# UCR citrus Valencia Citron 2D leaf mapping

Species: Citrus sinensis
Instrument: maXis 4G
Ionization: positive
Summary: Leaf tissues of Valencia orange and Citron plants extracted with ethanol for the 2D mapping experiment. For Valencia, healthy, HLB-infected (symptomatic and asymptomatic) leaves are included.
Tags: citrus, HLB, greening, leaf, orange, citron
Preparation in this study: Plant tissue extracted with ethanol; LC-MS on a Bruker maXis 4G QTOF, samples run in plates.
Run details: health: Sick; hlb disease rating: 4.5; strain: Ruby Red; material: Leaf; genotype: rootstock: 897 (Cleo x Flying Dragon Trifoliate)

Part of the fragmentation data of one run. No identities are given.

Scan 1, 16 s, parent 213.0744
```
- 85.027[77]
- 89.009[92]
- 98.975[182]
- 116.983[71]
- 119.016[102]
- 120.023[80]
- 128.986[136]
- 130.965[89]
- 136.988[89]
- 137.029[83]
- 141.092[65]
- 146.024[74]
- 147.015[96]
- 155.028[77]
- 159.001[86]
- 162.032[71]
- 164.024[65]
- 165.006[74]
- 170.036[80]
- 170.998[160]
- 174.083[117]
- 181.049[89]
- 184.080[89]
- 185.041[83]
- 187.037[77]
- 189.010[280]
- 190.008[114]
- 191.012[68]
- 191.041[928]
- 193.036[71]
- 196.033[89]
- 198.047[89]
- 200.044[651]
- 201.007[130]
- 209.048[999]
- 210.050[86]
```

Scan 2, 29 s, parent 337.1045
```
- 87.042[47]
- 127.018[47]
- 127.038[43]
- 156.065[45]
- 159.058[63]
- 171.026[68]
- 176.025[54]
- 183.083[45]
- 193.955[52]
- 196.914[72]
- 200.949[74]
- 216.026[45]
- 231.007[52]
- 231.055[41]
- 237.021[88]
- 250.062[65]
- 251.074[61]
- 254.998[50]
- 256.062[63]
- 259.976[41]
- 263.069[56]
- 265.005[52]
- 268.015[41]
- 276.027[50]
- 276.908[45]
- 286.943[50]
- 293.068[41]
- 294.911[135]
- 300.973[47]
- 301.861[50]
- 309.015[52]
- 310.112[54]
- 317.067[54]
- 325.914[43]
- 335.068[45]
- 337.107[999]
```

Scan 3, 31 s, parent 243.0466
```
- 102.969[182]
- 121.030[202]
- 128.109[182]
- 131.045[222]
- 145.026[121]
- 147.045[212]
- 149.037[343]
- 151.039[232]
- 152.042[303]
- 159.033[343]
- 164.044[222]
- 167.071[222]
- 171.043[262]
- 173.058[222]
- 175.043[202]
- 179.953[212]
- 187.035[273]
- 189.056[999]
- 197.088[232]
- 199.041[232]
- 200.043[172]
- 211.074[736]
- 212.049[293]
- 216.140[192]
- 219.074[232]
- 229.082[373]
```

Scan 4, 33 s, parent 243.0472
```
- 126.985[79]
- 131.050[155]
- 132.053[98]
- 144.105[83]
- 145.036[79]
- 147.115[90]
- 159.046[128]
- 165.068[90]
- 166.052[106]
- 172.953[72]
- 174.987[79]
- 175.992[45]
- 181.098[64]
- 188.040[75]
- 189.019[102]
- 189.054[166]
- 193.948[90]
- 196.043[102]
- 196.916[75]
- 201.054[173]
- 202.063[132]
- 209.008[113]
- 213.057[128]
- 214.059[45]
- 214.918[79]
- 219.020[68]
- 220.062[68]
- 220.842[72]
- 221.047[64]
- 221.752[72]
- 225.093[79]
- 229.080[98]
- 231.069[87]
- 241.153[200]
- 243.047[999]
```

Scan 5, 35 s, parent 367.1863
```
- 120.850[156]
- 128.053[136]
- 141.069[151]
- 155.044[185]
- 160.077[999]
- 163.062[102]
- 166.014[117]
- 170.082[127]
- 186.973[127]
- 189.993[97]
- 204.017[171]
- 205.879[161]
- 220.906[146]
- 221.008[190]
- 223.996[136]
- 232.941[122]
- 234.991[239]
- 237.031[93]
- 247.071[117]
- 261.030[102]
- 263.994[141]
- 271.912[102]
- 281.030[107]
- 285.047[127]
- 292.953[146]
- 293.044[200]
- 300.973[93]
- 308.908[102]
- 321.008[175]
- 322.127[614]
- 324.039[107]
- 343.882[136]
- 347.095[156]
- 355.222[102]
- 365.009[117]
- 365.105[302]
```

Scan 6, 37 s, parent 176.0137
```
- 87.043[824]
- 114.968[474]
- 122.976[525]
- 125.001[999]
- 126.999[724]
- 146.151[549]
- 147.988[474]
- 149.977[450]
- 150.013[500]
- 153.028[949]
- 156.960[500]
- 158.132[699]
- 161.028[649]
- 162.988[400]
- 170.979[450]
- 176.011[474]
```

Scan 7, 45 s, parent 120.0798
```
- 84.953[33]
- 96.996[46]
- 102.021[14]
- 120.079[999]
```

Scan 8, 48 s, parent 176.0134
```
- 113.062[459]
- 116.073[594]
- 116.976[648]
- 125.987[621]
- 128.981[432]
- 136.945[945]
- 138.951[459]
- 151.938[459]
- 152.947[486]
- 156.961[999]
- 158.003[621]
- 158.957[378]
- 159.068[567]
- 168.987[540]
- 170.048[972]
- 170.959[378]
- 176.012[999]
```

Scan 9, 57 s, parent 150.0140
```
- 84.952[80]
- 89.054[122]
- 90.902[122]
- 94.063[108]
- 105.035[85]
- 135.026[179]
- 146.030[132]
- 150.013[999]
```

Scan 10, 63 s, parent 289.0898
```
- 119.000[110]
- 173.120[91]
- 175.043[102]
- 178.924[79]
- 178.996[76]
- 183.087[53]
- 185.162[79]
- 205.020[140]
- 209.951[57]
- 215.066[72]
- 222.907[72]
- 223.038[61]
- 227.967[159]
- 228.962[64]
- 229.086[64]
- 230.087[129]
- 238.104[83]
- 243.049[98]
- 243.991[95]
- 246.962[121]
- 251.066[250]
- 256.053[117]
- 259.066[72]
- 262.061[95]
- 265.910[76]
- 266.912[72]
- 271.076[197]
- 271.171[68]
- 285.012[246]
- 287.106[284]
- 289.091[999]
```

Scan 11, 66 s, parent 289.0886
```
- 95.048[110]
- 105.972[123]
- 143.069[105]
- 147.041[101]
- 149.055[127]
- 165.039[79]
- 179.035[92]
- 197.040[123]
- 202.038[127]
- 207.019[110]
- 209.955[83]
- 213.147[131]
- 214.955[83]
- 220.993[131]
- 222.142[110]
- 225.046[114]
- 226.970[110]
- 229.086[425]
- 230.106[166]
- 232.149[88]
- 234.952[105]
- 242.030[96]
- 243.054[158]
- 245.121[79]
- 251.063[210]
- 254.123[101]
- 265.095[131]
- 266.069[123]
- 271.071[79]
- 275.075[285]
- 276.074[123]
- 278.156[75]
- 280.047[127]
- 285.013[232]
- 287.111[942]
- 289.086[999]
```

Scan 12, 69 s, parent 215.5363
```
- 98.973[118]
- 105.034[999]
- 119.018[62]
- 132.982[65]
- 134.004[62]
- 148.013[106]
- 149.944[79]
- 158.998[150]
- 159.840[41]
- 162.992[56]
- 176.930[115]
- 177.007[206]
- 182.052[112]
- 188.951[62]
- 193.056[79]
- 196.059[65]
- 206.964[71]
```

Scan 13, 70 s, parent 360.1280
```
- 95.033[124]
- 105.034[999]
- 106.038[204]
- 120.055[129]
- 137.063[234]
- 147.044[104]
- 151.035[219]
- 167.015[184]
- 170.995[114]
- 181.114[119]
- 200.076[109]
- 201.043[104]
- 209.003[154]
- 215.025[149]
- 218.048[124]
- 221.086[134]
- 235.073[129]
- 238.110[631]
- 239.063[219]
- 239.107[134]
- 252.103[154]
- 256.023[159]
- 262.992[169]
- 265.150[124]
- 269.033[134]
- 281.080[109]
- 281.979[164]
- 283.045[134]
- 285.159[129]
- 287.076[119]
- 314.042[154]
- 322.056[159]
- 326.053[109]
- 330.009[129]
- 343.134[194]
- 349.095[124]
```

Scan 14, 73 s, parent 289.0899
```
- 130.047[66]
- 134.021[63]
- 136.987[63]
- 145.048[73]
- 154.843[66]
- 155.890[60]
- 158.055[153]
- 159.036[70]
- 168.013[100]
- 175.039[159]
- 177.004[73]
- 187.022[123]
- 190.987[96]
- 193.001[83]
- 201.980[70]
- 214.040[60]
- 217.104[103]
- 220.029[66]
- 224.987[60]
- 229.054[100]
- 229.084[315]
- 240.032[113]
- 241.042[80]
- 242.058[83]
- 243.043[246]
- 244.065[56]
- 244.941[83]
- 246.913[66]
- 251.066[309]
- 263.087[86]
- 265.069[56]
- 269.010[76]
- 269.088[66]
- 283.909[66]
- 285.015[229]
- 289.089[999]
```

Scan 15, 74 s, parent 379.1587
```
- 105.028[23]
- 121.027[23]
- 147.043[46]
- 151.041[76]
- 167.108[21]
- 169.025[47]
- 169.133[24]
- 177.043[20]
- 186.970[25]
- 187.034[22]
- 193.085[29]
- 205.000[20]
- 205.160[41]
- 207.099[21]
- 217.111[31]
- 220.090[32]
- 229.091[28]
- 233.026[88]
- 233.149[24]
- 235.040[24]
- 248.995[25]
- 253.018[24]
- 260.119[24]
- 286.938[20]
- 303.109[19]
- 306.087[22]
- 318.033[23]
- 321.895[24]
- 329.150[21]
- 334.057[24]
- 337.053[26]
- 351.090[23]
- 355.074[21]
- 377.138[47]
- 377.198[21]
- 379.158[999]
```

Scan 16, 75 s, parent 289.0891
```
- 86.090[141]
- 90.974[124]
- 128.064[128]
- 138.071[162]
- 147.032[128]
- 151.043[128]
- 153.014[128]
- 158.090[94]
- 159.049[85]
- 175.037[102]
- 176.035[81]
- 177.007[107]
- 179.074[184]
- 182.981[85]
- 183.028[111]
- 184.057[94]
- 192.993[128]
- 203.023[81]
- 206.138[81]
- 215.028[94]
- 216.046[137]
- 220.938[141]
- 229.086[354]
- 233.060[120]
- 240.107[154]
- 248.986[81]
- 251.018[81]
- 251.067[329]
- 252.033[85]
- 266.275[102]
- 266.982[98]
- 269.044[124]
- 270.913[98]
- 271.088[115]
- 276.032[102]
- 289.088[999]
```

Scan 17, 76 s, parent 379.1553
```
- 85.027[132]
- 127.045[86]
- 129.052[128]
- 144.969[89]
- 147.047[150]
- 150.084[96]
- 162.093[114]
- 169.026[278]
- 177.052[86]
- 202.110[260]
- 203.113[121]
- 219.013[161]
- 220.115[999]
- 229.094[86]
- 233.002[93]
- 233.014[121]
- 233.148[289]
- 243.072[139]
- 262.053[164]
- 264.216[128]
- 300.132[89]
- 307.769[128]
- 313.128[139]
- 316.005[96]
- 317.105[103]
- 332.971[121]
- 337.043[89]
- 337.226[89]
- 339.044[150]
- 340.113[132]
- 347.052[100]
- 377.086[121]
- 377.140[182]
- 377.167[111]
- 377.190[93]
- 379.157[714]
```

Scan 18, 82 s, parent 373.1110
```
- 86.098[22]
- 98.060[20]
- 105.033[23]
- 127.040[25]
- 137.059[33]
- 137.984[21]
- 145.029[28]
- 147.045[115]
- 149.095[25]
- 163.043[104]
- 175.000[21]
- 177.052[72]
- 178.054[61]
- 179.060[29]
- 213.047[25]
- 213.112[34]
- 220.086[41]
- 226.010[30]
- 231.972[20]
- 241.087[21]
- 246.014[33]
- 268.079[38]
- 282.092[21]
- 287.113[74]
- 291.086[38]
- 292.179[26]
- 294.108[22]
- 327.160[121]
- 328.163[33]
- 329.119[95]
- 333.740[24]
- 343.041[21]
- 349.055[29]
- 355.049[37]
- 371.242[24]
- 373.112[999]
```

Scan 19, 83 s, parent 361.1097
```
- 87.043[117]
- 105.032[522]
- 128.069[102]
- 140.067[129]
- 145.048[125]
- 147.043[220]
- 153.916[166]
- 159.033[110]
- 174.005[121]
- 177.054[98]
- 180.085[121]
- 185.012[102]
- 185.104[106]
- 199.066[98]
- 202.086[163]
- 203.085[125]
- 229.092[106]
- 244.099[106]
- 253.005[121]
- 275.105[125]
- 276.121[125]
- 280.148[129]
- 300.129[114]
- 301.139[106]
- 310.045[114]
- 313.047[121]
- 314.685[102]
- 314.999[102]
- 316.871[148]
- 317.117[371]
- 357.241[110]
- 359.033[216]
- 359.127[220]
- 359.182[553]
- 359.250[148]
- 361.108[999]
```

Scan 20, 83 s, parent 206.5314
```
- 83.049[416]
- 84.053[117]
- 105.030[441]
- 115.974[87]
- 116.987[87]
- 121.098[79]
- 124.985[54]
- 124.997[46]
- 125.984[58]
- 132.043[316]
- 132.079[117]
- 133.050[87]
- 134.990[125]
- 138.992[75]
- 146.058[71]
- 147.122[92]
- 158.996[212]
- 159.115[75]
- 160.044[108]
- 161.015[79]
- 162.006[79]
- 163.150[117]
- 167.105[83]
- 168.999[79]
- 174.976[100]
- 178.047[999]
- 179.045[87]
- 183.012[154]
- 184.971[92]
- 186.021[125]
- 187.127[87]
- 188.036[92]
- 188.077[179]
- 193.002[146]
- 193.073[67]
```

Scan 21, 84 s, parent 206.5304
```
- 83.046[204]
- 85.066[84]
- 98.974[91]
- 105.032[120]
- 106.038[193]
- 114.970[84]
- 132.045[211]
- 132.980[141]
- 143.996[81]
- 146.059[169]
- 158.995[95]
- 159.079[113]
- 160.035[88]
- 161.009[60]
- 165.011[116]
- 173.065[88]
- 178.025[95]
- 178.049[999]
- 179.053[67]
- 179.072[63]
- 180.060[60]
- 184.976[74]
- 188.031[77]
- 188.066[67]
- 191.089[67]
```

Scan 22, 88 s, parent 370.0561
```
- 105.035[135]
- 117.033[82]
- 126.074[53]
- 127.074[48]
- 145.027[373]
- 152.116[54]
- 161.134[46]
- 162.054[74]
- 171.068[46]
- 173.058[49]
- 177.053[999]
- 178.015[49]
- 178.055[166]
- 179.062[56]
- 194.081[46]
- 199.021[53]
- 209.080[51]
- 215.029[126]
- 215.095[80]
- 216.096[59]
- 231.038[51]
- 233.068[53]
- 239.019[90]
- 247.017[46]
- 249.072[53]
- 302.129[46]
- 304.054[51]
- 304.135[53]
- 320.652[49]
- 322.098[49]
- 341.146[53]
- 353.021[56]
- 359.237[49]
- 359.710[57]
- 363.102[77]
- 368.148[122]
```

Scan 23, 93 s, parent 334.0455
```
- 105.033[999]
- 106.037[38]
- 123.044[48]
- 149.060[67]
- 158.995[48]
- 177.007[31]
- 215.021[43]
- 297.063[184]
- 298.067[34]
- 334.043[32]
```

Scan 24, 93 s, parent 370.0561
```
- 89.040[37]
- 105.033[35]
- 117.031[45]
- 134.037[37]
- 145.028[216]
- 149.061[60]
- 177.054[999]
- 178.059[101]
- 248.989[44]
- 285.009[38]
```

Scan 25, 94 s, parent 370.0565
```
- 117.034[73]
- 145.030[163]
- 145.089[41]
- 149.057[56]
- 177.009[44]
- 177.055[999]
- 178.056[49]
- 197.011[42]
- 215.021[32]
- 248.993[78]
- 267.002[46]
- 285.013[42]
- 327.156[51]
```

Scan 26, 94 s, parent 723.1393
```
- 145.029[68]
- 177.055[418]
- 178.060[62]
- 199.036[67]
- 233.028[245]
- 337.022[45]
- 337.053[195]
- 337.102[30]
- 338.058[36]
- 409.073[999]
- 410.078[205]
- 411.076[40]
```

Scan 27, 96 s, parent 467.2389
```
- 119.085[42]
- 139.046[40]
- 148.075[122]
- 160.079[239]
- 161.076[45]
- 163.043[130]
- 171.070[42]
- 177.050[77]
- 184.076[68]
- 185.170[42]
- 189.993[38]
- 191.117[49]
- 213.047[48]
- 220.070[53]
- 232.095[50]
- 237.051[46]
- 238.927[44]
- 254.005[42]
- 286.095[40]
- 287.043[85]
- 290.002[46]
- 292.094[40]
- 294.154[46]
- 322.132[45]
- 325.087[78]
- 329.119[40]
- 337.081[41]
- 337.699[40]
- 369.046[42]
- 381.054[40]
- 404.173[40]
- 443.050[70]
- 451.153[54]
- 465.163[49]
- 465.209[93]
- 467.237[999]
```

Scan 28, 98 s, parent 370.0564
```
- 83.087[33]
- 105.033[205]
- 107.035[39]
- 118.032[36]
- 127.042[69]
- 132.044[49]
- 145.028[317]
- 147.044[294]
- 148.053[57]
- 149.055[55]
- 153.126[84]
- 177.009[45]
- 177.054[999]
- 178.022[48]
- 178.056[51]
- 193.056[110]
- 197.022[36]
- 197.076[34]
- 206.084[41]
- 207.101[41]
- 215.027[65]
- 218.010[41]
- 231.018[54]
- 231.107[45]
- 243.066[43]
- 248.957[35]
- 249.061[46]
- 262.053[39]
- 268.048[42]
- 285.010[97]
- 318.132[39]
- 320.050[36]
- 328.161[86]
- 354.031[36]
- 357.097[34]
- 368.171[47]
```

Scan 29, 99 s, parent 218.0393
```
- 84.961[38]
- 105.033[999]
- 105.116[32]
- 106.036[72]
- 116.984[90]
- 149.082[46]
- 154.948[34]
- 155.069[43]
- 158.994[109]
- 160.004[44]
- 161.051[51]
- 162.055[58]
- 168.998[54]
- 171.062[47]
- 174.988[67]
- 175.009[61]
- 186.996[41]
- 190.981[35]
- 193.004[113]
- 201.000[35]
- 201.155[49]
- 202.984[61]
- 204.052[41]
- 205.070[135]
- 206.979[32]
- 207.761[38]
- 209.010[43]
- 209.063[54]
- 214.071[70]
- 215.019[38]
```

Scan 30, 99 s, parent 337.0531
```
- 86.096[14]
- 105.033[20]
- 133.005[16]
- 155.075[14]
- 165.073[17]
- 172.006[14]
- 183.097[16]
- 184.058[24]
- 207.069[41]
- 215.020[31]
- 216.025[18]
- 231.048[32]
- 231.074[17]
- 236.099[16]
- 239.030[18]
- 241.022[18]
- 243.112[35]
- 266.112[16]
- 267.006[15]
- 267.075[19]
- 267.099[15]
- 273.065[18]
- 276.126[20]
- 277.128[27]
- 285.005[15]
- 299.993[15]
- 304.046[24]
- 306.064[26]
- 316.100[21]
- 316.160[18]
- 317.020[22]
- 317.099[19]
- 326.115[19]
- 328.721[17]
- 335.128[23]
- 337.054[999]
```
